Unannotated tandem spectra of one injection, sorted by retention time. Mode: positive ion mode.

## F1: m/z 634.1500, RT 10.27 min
617.4246 = 100

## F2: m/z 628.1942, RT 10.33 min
371.1115 = 100
593.2180 = 39
223.1069 = 39
445.0857 = 34
355.1703 = 23
207.0844 = 14
611.2598 = 11
589.8536 = 4
297.3309 = 3
371.9328 = 3
592.0028 = 3
241.1559 = 3
563.3502 = 3
608.9969 = 2

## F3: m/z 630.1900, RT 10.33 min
595.0362 = 100
373.0140 = 91
371.1259 = 76
372.2484 = 55
209.0040 = 38
447.2195 = 37
390.9905 = 31
223.1327 = 30
446.5298 = 24
357.0321 = 20
224.0769 = 14
241.0787 = 13
389.1752 = 6
612.5251 = 6
613.2980 = 6
524.7422 = 6
611.8351 = 5
207.0009 = 5
356.3052 = 4
593.1478 = 3
208.0204 = 3

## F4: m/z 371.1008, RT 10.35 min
266.9990 = 100
355.0700 = 99
285.0096 = 97
281.0513 = 15
149.0447 = 7
299.0620 = 6
339.0388 = 4
268.9774 = 4

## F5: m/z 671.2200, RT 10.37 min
614.3354 = 100
615.3263 = 96
613.4227 = 43
611.2297 = 27
634.9289 = 20
654.4382 = 17
652.9991 = 15
446.2178 = 14
639.5323 = 14
612.6509 = 12
648.1903 = 9
587.3855 = 9
585.9962 = 7
461.4921 = 6
396.4301 = 6
371.0507 = 6
547.6364 = 6
484.3965 = 6
633.3564 = 6
641.2042 = 6
447.1918 = 6
645.9461 = 5

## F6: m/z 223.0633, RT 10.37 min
207.0324 = 100
223.0637 = 33
209.0116 = 13
178.9646 = 2
196.9754 = 2

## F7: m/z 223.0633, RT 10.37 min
207.0060 = 100
208.9945 = 11

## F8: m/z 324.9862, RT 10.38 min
114.0585 = 100
308.3114 = 24
307.2359 = 22
265.0789 = 9
115.0692 = 7
211.2010 = 6
282.2565 = 6
213.0562 = 6
281.3289 = 4
293.1562 = 4
253.1683 = 4
267.1867 = 4
283.2669 = 4
226.2456 = 3
295.9790 = 3
185.1850 = 3
125.1154 = 3
241.2895 = 3
209.1685 = 3
291.3635 = 3
196.1834 = 3
171.2080 = 3

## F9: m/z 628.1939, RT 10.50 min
611.4700 = 100
610.2887 = 98
543.0836 = 57
415.2789 = 50
592.3043 = 41
383.3716 = 31
571.0222 = 26
584.5047 = 26
570.1080 = 23
223.0538 = 23
567.6081 = 21
593.1729 = 20
371.0953 = 19
445.2285 = 17
596.6169 = 16
568.3757 = 15
372.7057 = 14
534.5303 = 14
618.7928 = 13
522.7397 = 12
485.3001 = 12
355.1996 = 12

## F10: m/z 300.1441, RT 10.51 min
283.2943 = 100
282.2740 = 37
239.9980 = 17
243.3015 = 17
284.3439 = 12
271.2553 = 10
244.2501 = 9
240.9037 = 8
153.1913 = 7
265.1408 = 7
137.1096 = 6
257.1242 = 6
168.1517 = 6
151.1974 = 5
268.3026 = 4
255.9271 = 4
102.0776 = 3
276.9677 = 3
298.2698 = 3
187.0939 = 2

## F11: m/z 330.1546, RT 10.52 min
186.0193 = 100
312.2865 = 85
270.1784 = 60
311.2924 = 37
313.2362 = 32
268.3025 = 30
145.1138 = 26
207.0789 = 25
294.0871 = 22
257.9632 = 15
270.9453 = 13
272.2682 = 12
286.3410 = 12
237.1878 = 11
284.2452 = 9
273.0927 = 9
187.1257 = 8
238.2247 = 8
254.0139 = 7
256.2781 = 7
215.0795 = 7
73.0920 = 6

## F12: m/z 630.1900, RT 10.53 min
612.0539 = 100
594.3437 = 75
572.2761 = 73
613.2073 = 63
377.2680 = 58
544.9909 = 52
567.2643 = 35
571.4906 = 35
570.3506 = 32
515.2429 = 30
458.5065 = 27
545.7654 = 26
447.0128 = 24
572.9973 = 21
592.1408 = 20
394.6511 = 19
514.3559 = 19
587.2594 = 17
569.4965 = 17
417.3353 = 16
585.8622 = 15
601.3888 = 15

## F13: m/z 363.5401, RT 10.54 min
90.1261 = 100
149.0106 = 29
132.0588 = 26
249.8148 = 26
321.0806 = 25
190.9099 = 24
234.1140 = 23
122.0303 = 22

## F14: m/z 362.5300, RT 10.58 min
306.1255 = 100
250.0627 = 33
90.1264 = 21
211.2429 = 19
156.1375 = 17
155.1134 = 17
176.1556 = 17
146.0294 = 16
111.8446 = 13

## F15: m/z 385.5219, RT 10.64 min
367.2249 = 100
329.2547 = 72
133.1420 = 59
324.3153 = 51
325.1801 = 29
367.8576 = 18
341.0740 = 15
311.3016 = 13
349.9005 = 13
357.3639 = 11
217.1134 = 10
328.2327 = 10
301.0632 = 9
349.1718 = 9
275.2804 = 9
281.0311 = 8
344.1764 = 8
239.1244 = 7
273.1269 = 7
268.0979 = 7
343.0846 = 7
342.1432 = 7

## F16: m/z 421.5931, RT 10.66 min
365.1877 = 100
403.3149 = 79
383.2470 = 43
404.2874 = 42
271.1269 = 29
366.2457 = 26
337.2100 = 20
377.2366 = 18
361.3525 = 17
393.2781 = 15
239.1633 = 15
219.1029 = 15
339.0316 = 14
362.2281 = 13
309.2177 = 12
363.1639 = 12
364.0325 = 11
384.2262 = 9
155.0629 = 8
380.3886 = 8
295.1348 = 7
385.2054 = 6

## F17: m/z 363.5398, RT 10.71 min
149.0231 = 100
90.1256 = 71
130.0281 = 38
97.1173 = 36
93.0865 = 35
131.1114 = 33
274.1558 = 31
275.8849 = 31
100.9332 = 30

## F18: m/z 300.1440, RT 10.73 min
283.3076 = 100
282.2026 = 36
241.0236 = 7
242.0822 = 6
124.1659 = 5
240.1575 = 5
243.3066 = 4
259.1105 = 4
167.9688 = 4
258.2535 = 3
219.1908 = 3
265.1968 = 3
253.3116 = 3
263.8134 = 3
281.2586 = 3
200.1916 = 2
245.0654 = 2

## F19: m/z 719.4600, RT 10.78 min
607.2375 = 100
191.1431 = 37
192.1465 = 25
663.2996 = 21
551.1752 = 15
135.0805 = 5
193.1495 = 5
149.0962 = 3
136.0838 = 2
425.1118 = 2

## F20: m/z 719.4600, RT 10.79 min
702.3517 = 100
663.2913 = 93
646.3689 = 21
607.2523 = 10
645.4625 = 6
191.1135 = 4
534.2325 = 3
533.2180 = 3
192.1216 = 3
700.6455 = 3
590.2944 = 2

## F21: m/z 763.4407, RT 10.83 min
763.4398 = 100
495.1897 = 17
761.9283 = 13
439.1270 = 8
579.3790 = 7
184.0727 = 5
350.3026 = 5
746.4088 = 5
371.1640 = 3
163.8447 = 3
573.2172 = 2
336.3746 = 2
562.3338 = 2
109.1206 = 2
142.0570 = 2
194.9354 = 2
159.9913 = 2
130.1646 = 2
517.3793 = 2

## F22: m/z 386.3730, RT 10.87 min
368.2978 = 100
369.3387 = 35
330.3260 = 23
134.9804 = 14
269.2650 = 11
230.2427 = 10
377.1114 = 9
133.1029 = 9
357.0990 = 9
328.2451 = 8
331.2027 = 8
351.3021 = 8
162.1434 = 8
355.3589 = 7
319.3706 = 6
296.8135 = 6
100.0757 = 5
280.0182 = 5
273.1782 = 5
186.1182 = 5
283.0725 = 5
220.1404 = 5

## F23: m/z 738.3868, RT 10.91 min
548.2004 = 100
520.2649 = 19
678.6694 = 12
721.4704 = 10
302.1458 = 8
720.6658 = 8
700.5297 = 7
701.5078 = 6
719.5558 = 5
493.4509 = 5
677.8232 = 5
521.3475 = 5
549.3608 = 4
702.4848 = 4
680.3983 = 4
707.4070 = 4
694.4263 = 3
679.5145 = 3
695.4062 = 2
229.1293 = 2
670.4617 = 2
699.6443 = 2

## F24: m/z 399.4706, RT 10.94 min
115.0723 = 100
213.0549 = 36
146.0924 = 30
358.4449 = 22
199.0733 = 20
147.0957 = 13
296.2937 = 7
214.0577 = 5
339.2910 = 5
355.1371 = 4
115.0509 = 3
113.0055 = 3
154.9498 = 3
96.9588 = 3

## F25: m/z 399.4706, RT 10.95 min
358.4397 = 100
299.1491 = 64
399.4751 = 15
381.2868 = 14
199.0878 = 11
115.1023 = 10
376.3738 = 8
255.2070 = 5
382.2832 = 4
296.2913 = 4
343.3026 = 3
300.2411 = 3
341.3345 = 3
357.4249 = 3
311.2919 = 3
147.1048 = 2
269.3013 = 2
146.0681 = 2
355.2902 = 2

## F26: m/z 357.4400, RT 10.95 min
357.4392 = 100
356.4330 = 13
357.1462 = 6
356.3509 = 1
357.3498 = 1
357.3291 = 1
357.3679 = 1
357.3083 = 1

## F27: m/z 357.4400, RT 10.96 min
311.3460 = 100
310.3471 = 83
339.1736 = 58
265.2458 = 53
255.2020 = 21
301.1790 = 21
269.0463 = 19
283.2780 = 13
321.1312 = 11
247.2225 = 10
170.8764 = 10
297.1585 = 9
269.9109 = 7
338.2776 = 7
229.1635 = 7
340.1915 = 7
286.9586 = 6

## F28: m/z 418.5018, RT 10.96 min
376.4559 = 100
377.4582 = 27
98.9752 = 9
357.4367 = 8

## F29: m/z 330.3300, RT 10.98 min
256.2509 = 100
100.1029 = 34
255.2621 = 27
101.1135 = 17
257.2236 = 12
312.3216 = 10
313.3479 = 2

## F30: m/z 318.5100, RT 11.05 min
111.1330 = 100
239.2373 = 27
255.3043 = 21
112.1374 = 13
300.1585 = 11
315.3799 = 8
124.1524 = 6
126.1299 = 6
105.1171 = 6
121.1228 = 5
140.1246 = 4
88.0856 = 4

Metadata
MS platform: LTQ Velos ETD
Run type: pooled QC
Method: LC-MS/MS lipidomics, positive mode
Project: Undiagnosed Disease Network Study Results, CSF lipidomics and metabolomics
